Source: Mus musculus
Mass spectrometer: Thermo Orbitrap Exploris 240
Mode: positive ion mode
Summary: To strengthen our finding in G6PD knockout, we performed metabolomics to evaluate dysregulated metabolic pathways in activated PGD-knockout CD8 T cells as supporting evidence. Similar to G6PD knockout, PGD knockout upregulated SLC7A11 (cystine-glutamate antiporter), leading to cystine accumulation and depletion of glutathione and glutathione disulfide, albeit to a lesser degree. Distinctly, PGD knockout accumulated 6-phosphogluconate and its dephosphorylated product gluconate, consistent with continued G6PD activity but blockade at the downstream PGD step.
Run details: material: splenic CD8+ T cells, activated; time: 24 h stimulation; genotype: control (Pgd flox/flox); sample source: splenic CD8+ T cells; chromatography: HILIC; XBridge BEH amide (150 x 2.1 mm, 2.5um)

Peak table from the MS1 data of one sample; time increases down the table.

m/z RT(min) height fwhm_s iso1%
720.016 15.76 2.7e5 14 67
543.982 15.76 2.2e5 16 -
792.400 15.76 2.2e5 23 -
568.938 15.76 1.8e5 8 -
862.926 15.76 1.7e5 12 -
270.977 15.76 1.7e5 30 -
679.515 15.76 1.6e5 8 -
517.964 15.76 1.5e5 9 -
606.957 15.76 1.4e5 14 -
729.920 15.76 1.4e5 25 -
680.910 15.76 1.2e5 7 -
328.936 15.78 6.4e5 21 -
481.428 15.78 5.9e5 26 -
638.013 15.78 5.0e5 15 41
686.923 15.78 4.2e5 23 -
780.420 15.78 4.1e5 20 -
919.964 15.78 4.0e5 14 76
972.946 15.78 4.0e5 17 -
492.943 15.78 4.0e5 22 -
814.000 15.78 3.6e5 14 -
891.444 15.78 3.5e5 19 -
943.925 15.78 3.5e5 14 61
879.463 15.78 3.3e5 14 -
428.935 15.78 3.2e5 26 -
336.986 15.78 3.1e5 26 -
445.487 15.78 3.0e5 17 -
773.499 15.78 2.8e5 16 -
833.401 15.78 2.7e5 20 -
616.901 15.78 2.7e5 26 -
574.945 15.78 2.6e5 19 -
515.034 15.78 2.6e5 5 -
538.928 15.78 2.5e5 13 -
684.926 15.78 2.5e5 28 -
505.983 15.78 2.4e5 12 -
867.483 15.78 2.4e5 16 -
526.947 15.78 2.2e5 16 -
538.997 15.78 1.9e5 12 -
555.001 15.78 1.8e5 25 -
212.972 15.78 1.7e5 16 -
984.927 15.78 1.7e5 5 -
639.874 15.78 1.7e5 9 -
278.944 15.78 1.6e5 29 -
534.912 15.78 1.4e5 8 -
894.902 15.78 1.3e5 6 -
706.934 15.79 6.7e5 27 -
498.958 15.79 5.1e5 21 -
788.938 15.79 4.8e5 25 -
575.412 15.79 4.5e5 26 -
575.901 15.79 3.9e5 27 -
698.416 15.79 3.9e5 24 -
440.427 15.79 2.8e5 24 -
410.939 15.79 2.4e5 22 -
698.904 15.79 2.4e5 26 -
708.914 15.79 2.3e5 31 -
604.935 15.79 2.3e5 20 -
657.903 15.79 1.9e5 22 -
952.943 15.79 1.9e5 25 -
605.422 15.79 1.7e5 8 -
687.913 15.79 1.7e5 8 -
394.959 15.79 1.7e5 23 -
334.956 15.79 1.4e5 7 -
357.923 15.81 4.8e5 26 -
459.922 15.81 4.1e5 29 -
493.409 15.81 4.0e5 26 -
873.902 15.81 3.6e5 20 49
186.984 15.81 2.4e5 9 -
751.887 15.81 2.3e5 23 -
459.950 15.81 2.2e5 28 -
413.267 15.81 1.9e5 32 -
482.418 15.81 1.8e5 29 -
393.210 15.81 1.5e5 36 -
546.391 15.81 1.2e5 5 -
602.923 15.82 6.1e5 30 -
564.910 15.82 5.4e5 31 -
534.899 15.82 4.9e5 28 -
470.926 15.82 4.2e5 29 -
648.892 15.82 4.2e5 31 -
452.896 15.82 4.1e5 29 -
227.983 15.82 3.7e5 35 -
730.896 15.82 3.6e5 30 -
628.883 15.82 3.2e5 30 -
520.946 15.82 3.2e5 32 -
451.906 15.82 3.0e5 29 -
463.887 15.82 2.7e5 30 -
399.913 15.82 2.7e5 27 -
587.881 15.82 2.6e5 29 -
598.872 15.82 2.4e5 28 -
523.908 15.82 2.0e5 28 -
516.869 15.82 1.7e5 4 -
640.863 15.82 1.5e5 6 -
578.905 15.82 1.5e5 4 -
415.951 15.82 1.4e5 4 -
660.908 15.82 1.2e5 4 -
493.898 15.84 6.0e5 30 -
378.921 15.84 5.2e5 34 -
546.879 15.84 4.4e5 31 -
308.908 15.84 4.1e5 9 -
411.894 15.84 4.1e5 29 -
535.889 15.84 4.0e5 5 -
453.886 15.84 3.9e5 6 -
369.903 15.84 3.4e5 6 -
505.878 15.84 3.2e5 6 -
333.948 15.84 3.1e5 36 -
434.900 15.84 3.1e5 28 -
544.907 15.84 2.9e5 32 -
547.869 15.84 2.8e5 8 -
506.868 15.84 2.8e5 5 -
494.887 15.84 2.6e5 7 -
464.876 15.84 2.5e5 30 -
558.860 15.84 2.5e5 4 -
465.866 15.84 2.4e5 4 -
412.884 15.84 2.3e5 4 -
588.871 15.84 2.1e5 4 -
475.867 15.84 2.0e5 4 -
566.889 15.84 1.9e5 7 -
559.850 15.84 1.9e5 4 -
650.872 15.84 1.8e5 4 -
456.883 15.84 1.4e5 4 -
348.926 15.84 1.4e5 4 -
732.875 15.84 1.3e5 3 -
653.833 15.84 1.1e5 4 -
544.881 15.84 1.1e5 4 -
377.937 15.84 1.0e5 4 -
356.913 15.85 6.5e5 6 -
446.847 15.85 6.1e5 6 -
462.904 15.85 3.4e5 7 -
484.886 15.85 3.4e5 7 -
251.944 15.85 3.2e5 7 -
466.856 15.85 2.6e5 3 -
454.875 15.85 2.5e5 5 -
399.919 15.85 1.7e5 4 -
317.916 15.85 1.7e5 5 -
374.880 15.85 1.6e5 4 -
414.898 15.85 1.5e5 4 -
332.895 15.85 1.4e5 5 -
462.878 15.85 1.4e5 4 -
455.865 15.85 1.3e5 4 -
590.851 15.85 1.1e5 4 -
486.865 15.87 5.1e5 5 -
296.918 15.87 4.7e5 6 -
380.875 15.87 3.7e5 5 -
413.874 15.87 3.4e5 4 -
128.957 15.87 3.0e5 4 -
380.900 15.87 2.9e5 6 -
570.848 15.87 2.8e5 5 -
233.078 15.87 1.9e5 10 -
592.829 15.87 1.7e5 3 -
508.847 15.87 1.7e5 4 -
654.829 15.87 1.7e5 4 -
332.869 15.87 1.6e5 11 -
128.958 15.87 1.4e5 3 -
530.829 15.87 1.2e5 3 -
676.812 15.87 1.0e5 4 -
614.811 15.87 9.7e4 3 -
292.876 15.87 8.3e4 4 -
266.897 15.89 6.5e5 6 -
349.184 15.89 5.0e5 34 -
250.892 15.89 4.2e5 6 -
128.957 15.89 2.2e5 7 -
438.859 15.89 2.0e5 5 -
208.938 15.89 2.0e5 6 -
632.848 15.89 1.9e5 4 -
460.841 15.89 1.9e5 6 -
526.884 15.89 1.8e5 4 -
548.864 15.89 1.7e5 4 -
716.830 15.89 1.6e5 4 -
290.884 15.89 1.4e5 7 -
334.874 15.89 1.4e5 3 -
204.922 15.89 1.1e5 4 -
376.858 15.89 1.0e5 4 -
522.842 15.89 1.0e5 4 -
544.823 15.89 9.9e4 4 -
500.859 15.89 9.5e4 4 -
356.856 15.89 9.1e4 7 -
321.131 15.89 9.0e4 8 -
601.845 15.89 8.1e4 4 -
690.806 15.89 7.5e4 3 -
398.840 15.89 5.9e4 11 -
184.920 15.90 2.3e5 5 -
277.105 15.90 1.5e5 22 -
284.889 15.90 1.4e5 26 -
180.904 15.90 1.3e5 23 -
206.055 15.90 9.9e4 8 -
392.246 15.90 6.7e4 38 -
202.885 15.90 6.1e4 22 -
242.878 15.90 5.9e4 15 -
282.871 15.90 4.8e4 14 -
228.037 15.90 3.9e4 3 -
215.125 15.90 3.7e4 7 -
306.871 15.92 9.5e4 22 -
164.007 15.92 6.4e4 8 -
162.009 15.94 1.5e5 9 -
122.096 15.94 1.1e5 41 -
412.835 15.94 4.1e4 14 -
328.852 15.99 6.6e4 19 -
242.642 15.99 5.1e4 9 16
134.117 16.04 2.3e5 182 -
127.123 16.04 9.0e4 23 -
123.055 16.04 3.6e4 29 -
184.073 16.10 5.6e5 23 2
170.092 16.10 3.3e5 10 -
399.144 16.12 2.0e5 19 26
178.059 16.12 1.6e5 15 -
382.865 16.12 5.6e4 19 -
262.907 16.15 2.3e5 25 -
240.924 16.15 4.5e4 23 -
174.160 16.18 1.0e5 54 6
281.048 16.18 9.5e4 15 -
359.124 16.18 5.2e4 16 13
229.050 16.18 3.9e4 16 -
133.086 16.21 2.2e5 23 -
122.081 16.21 1.0e5 18 -
195.117 16.21 3.9e4 60 -
170.092 16.24 3.8e5 23 -
364.203 16.29 9.7e4 8 29
283.025 16.29 4.9e4 21 -
319.002 16.29 4.4e4 21 -
256.175 16.31 7.1e5 30 10
177.061 16.31 5.6e5 5 4
297.020 16.31 1.4e5 21 -
217.053 16.31 1.2e5 21 -
193.035 16.31 5.8e4 14 -
508.003 16.31 5.7e4 124 27
394.996 16.31 5.4e4 23 -
451.091 16.31 5.2e4 14 -
265.187 16.33 7.2e5 8 10
275.038 16.33 2.5e5 19 6
171.053 16.33 1.9e5 19 -
309.151 16.33 1.8e5 10 11
177.087 16.33 1.7e5 13 5
385.146 16.33 1.4e5 11 12
331.133 16.33 1.3e5 13 11
407.128 16.33 1.1e5 11 10
287.169 16.33 1.1e5 8 -
212.149 16.33 9.6e4 23 8
429.109 16.33 8.7e4 11 -
483.123 16.33 7.6e4 10 -
373.015 16.33 7.5e4 26 -
138.052 16.33 7.4e4 11 -
253.056 16.33 6.6e4 13 -
505.105 16.33 4.9e4 11 -
249.038 16.36 9.1e4 14 -
134.094 16.36 6.6e4 16 -
133.100 16.38 1.4e5 19 -
227.660 16.38 3.8e4 8 -
272.017 16.40 1.8e5 115 8
157.133 16.51 5.5e5 6 -
185.164 16.51 4.9e4 22 -
122.071 16.70 1.3e5 20 -
240.152 16.76 3.4e5 201 -
327.201 16.79 1.0e5 155 13
170.092 16.94 3.5e5 104 -
189.134 16.94 8.9e4 11 -
202.078 16.96 5.6e5 8 -
133.087 16.99 2.7e5 44 -
186.160 16.99 1.9e5 38 10
267.107 16.99 9.4e4 40 12
227.660 16.99 8.5e4 6 -
207.159 16.99 4.6e4 64 -
135.102 17.01 3.2e5 55 -
157.108 17.01 2.6e5 5 7
122.071 17.01 2.2e5 30 -
301.205 17.01 1.7e5 66 -
212.149 17.01 1.5e5 54 -
191.164 17.01 4.6e4 57 -
144.048 17.03 7.7e4 29 -
304.248 17.03 4.3e4 51 -
195.128 17.03 4.3e4 138 -
234.170 17.03 4.1e4 64 -
197.101 17.05 6.5e5 12 6
158.092 17.05 5.8e5 16 -
266.115 17.05 2.8e5 46 -
219.109 17.05 2.7e5 12 8
147.113 17.05 1.6e5 8 -
349.231 17.05 1.3e5 9 -
227.658 17.05 1.2e5 5 -
295.078 17.05 1.1e5 12 -
317.060 17.05 9.6e4 12 -
179.090 17.05 7.4e4 13 -
371.212 17.05 7.0e4 8 -
213.075 17.05 5.5e4 13 -
373.055 17.05 3.7e4 11 -
176.116 17.07 7.5e5 26 6
130.097 17.07 3.4e5 22 5
219.083 17.07 1.3e5 12 -
304.175 17.07 5.3e4 64 -
241.184 17.07 4.4e4 49 -
344.228 17.10 6.5e5 151 -
175.125 17.10 1.8e5 17 16
175.110 17.10 9.1e4 13 -
274.013 17.10 6.1e4 111 -
175.107 17.10 4.8e4 15 -
133.097 17.12 4.6e5 35 -
175.113 17.12 3.4e5 13 -
169.095 17.14 4.6e5 5 5
175.112 17.14 1.6e5 18 -
197.127 17.14 4.5e4 60 -
284.207 17.16 2.6e5 52 -
191.077 17.16 1.3e5 16 -
328.233 17.16 7.4e4 48 17
158.012 17.16 7.0e4 55 -
185.164 17.16 4.0e4 47 -
129.102 17.19 6.2e4 15 -
191.102 17.19 5.1e4 14 -
195.117 17.19 4.2e4 61 -
175.115 17.21 3.1e5 12 -
288.253 17.21 5.3e4 59 -
388.254 17.23 2.1e5 158 -
289.053 17.23 5.2e4 25 -
175.127 17.28 9.2e4 11 -
177.112 17.28 9.0e4 59 -
287.222 17.28 4.8e4 49 20
345.231 17.32 9.8e4 71 -
212.128 17.35 3.8e4 62 -
202.180 17.37 5.1e4 59 -
149.013 17.37 4.0e4 51 -
237.196 17.42 5.3e4 59 -
506.278 17.44 4.0e4 125 -
202.078 17.46 5.8e5 40 -
133.086 17.46 2.7e5 73 -
175.114 17.49 1.7e5 10 -
121.966 17.49 8.8e4 62 -
389.257 17.49 3.9e4 69 -
432.280 17.51 7.3e4 144 -
240.180 17.54 4.9e5 55 -
139.123 17.54 3.2e5 6 -
184.181 17.54 1.4e5 6 -
196.154 17.54 1.3e5 51 -
159.149 17.54 1.0e5 6 -
382.200 17.54 6.4e4 56 18
436.342 17.54 4.3e4 59 30
167.154 17.54 3.7e4 43 -
300.891 17.59 4.2e4 65 -
123.964 17.59 3.9e4 56 -
189.135 17.61 4.3e5 15 7
304.124 17.61 1.1e5 56 -
220.925 17.61 6.2e4 126 -
409.200 17.61 3.9e4 53 -
144.982 17.63 3.9e5 81 -
146.980 17.63 1.7e5 110 -
233.915 17.63 9.7e4 48 10
130.966 17.68 6.2e4 117 -
202.078 17.71 5.4e5 89 -
175.115 17.78 7.1e4 8 -
195.118 17.81 4.6e4 37 -
195.117 17.84 3.9e4 39 -
161.128 17.97 1.7e5 14 -
184.073 18.21 2.7e5 27 -
195.127 18.24 4.8e4 19 -
122.081 18.38 1.4e5 54 -
132.102 18.75 4.3e5 47 -
175.144 18.87 2.1e5 24 5
227.659 18.96 5.8e4 11 -
246.181 18.99 2.8e5 16 8
222.108 19.02 1.0e5 11 -
176.961 19.11 2.4e5 69 -
357.250 19.51 9.6e4 24 15
179.128 19.54 5.6e4 26 12
176.962 19.85 2.8e5 48 -
